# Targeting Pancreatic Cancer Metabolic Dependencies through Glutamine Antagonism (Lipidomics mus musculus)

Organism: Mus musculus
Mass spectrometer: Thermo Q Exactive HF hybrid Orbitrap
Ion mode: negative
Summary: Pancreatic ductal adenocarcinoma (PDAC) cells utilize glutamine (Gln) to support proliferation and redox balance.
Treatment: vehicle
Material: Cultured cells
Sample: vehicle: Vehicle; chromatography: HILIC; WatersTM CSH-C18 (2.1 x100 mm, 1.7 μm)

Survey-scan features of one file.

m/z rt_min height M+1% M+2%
389.9788 19.57 1.3e4 - -
373.1202 19.57 1.3e4 - -
387.9636 19.57 1.3e4 - -
418.9983 19.57 1.3e4 - -
382.1205 19.57 1.2e4 - -
387.9995 19.57 1.2e4 - -
374.9475 19.57 1.2e4 - -
357.1127 19.57 1.2e4 - -
428.1621 19.57 1.2e4 - -
398.1153 19.57 1.2e4 - -
402.1467 19.57 1.2e4 - -
549.9408 19.57 1.1e4 - -
357.0889 19.57 1.1e4 - -
440.1621 19.57 1.1e4 - -
377.9433 19.57 1.1e4 - -
448.0008 19.57 1.1e4 - -
373.9999 19.57 1.1e4 - -
368.1046 19.57 1.1e4 - -
358.1206 19.57 1.1e4 - -
426.1468 19.57 1.1e4 - -
360.0997 19.57 1.1e4 - -
371.1156 19.57 1.1e4 - -
418.0265 19.57 1.1e4 - -
448.0371 19.57 1.0e4 - -
358.0968 19.57 1.0e4 - -
385.1314 19.57 1.0e4 - -
354.0892 19.57 1.0e4 - -
375.9633 19.57 1.0e4 - -
432.0058 19.57 9.5e3 - -
371.1045 19.57 9.5e3 - -
419.9694 19.57 9.5e3 - -
357.1000 19.57 9.4e3 - -
418.1418 19.57 9.3e3 - -
416.0109 19.57 9.3e3 - -
374.9589 19.57 9.2e3 - -
537.9045 19.57 9.1e3 - -
393.9741 19.57 9.1e3 - -
385.1205 19.57 8.9e3 - -
373.9274 19.57 8.8e3 - -
379.9587 19.57 8.7e3 - -
458.1727 19.57 8.7e3 - -
401.1266 19.57 8.6e3 - -
384.1000 19.57 8.6e3 - -
370.0840 19.57 8.6e3 - -
355.1207 19.57 8.5e3 - -
355.0844 19.57 8.3e3 - -
399.1471 19.57 8.2e3 - -
431.1620 19.57 7.8e3 - -
370.0964 19.57 7.6e3 - -
446.1727 19.57 7.5e3 - -
442.1415 19.57 7.4e3 - -
401.1511 19.57 7.2e3 - -
373.1079 19.57 7.2e3 - -
406.1419 19.57 6.9e3 - -
374.9836 19.57 6.7e3 - -
353.1050 19.57 6.4e3 - -
431.1371 19.57 6.3e3 - -
363.0993 19.59 2.6e4 - -
377.1149 19.59 2.3e4 - -
378.1228 19.59 2.1e4 - -
364.1072 19.59 2.0e4 - -
362.9113 19.59 1.9e4 - -
391.1309 19.59 1.7e4 - -
361.0838 19.59 1.7e4 - -
405.1464 19.59 1.7e4 - -
375.1356 19.59 1.7e4 - -
362.0916 19.59 1.5e4 - -
360.9323 19.59 1.3e4 - -
392.1387 19.59 1.2e4 - -
376.9271 19.59 1.2e4 - -
419.1621 19.59 1.0e4 - -
390.9792 19.59 9.8e3 - -
449.1725 19.59 9.6e3 - -
377.9223 19.59 9.6e3 - -
365.2549 19.61 5.5e4 - -
379.2707 19.61 2.8e4 - -
401.1635 19.61 1.8e4 - -
375.0994 19.61 1.6e4 - -
352.8541 19.61 1.5e4 - -
389.1154 19.61 1.4e4 - -
421.1415 19.61 1.3e4 - -
358.9173 19.61 1.3e4 - -
377.0914 19.61 1.3e4 - -
365.2185 19.63 6.2e4 - -
351.2395 19.63 5.7e4 - -
379.2344 19.63 5.4e4 - -
363.2395 19.63 5.3e4 - -
361.2238 19.63 4.8e4 - -
391.2345 19.63 4.7e4 - -
389.2189 19.63 4.3e4 - -
359.2083 19.63 4.2e4 - -
376.2347 19.63 4.1e4 - -
353.2187 19.63 4.1e4 - -
392.2298 19.63 4.1e4 - -
421.2451 19.63 4.0e4 - -
381.2500 19.63 3.8e4 - -
422.2403 19.63 3.8e4 - -
367.2342 19.63 3.7e4 - -
393.2501 19.63 3.7e4 - -
409.2449 19.63 3.7e4 - -
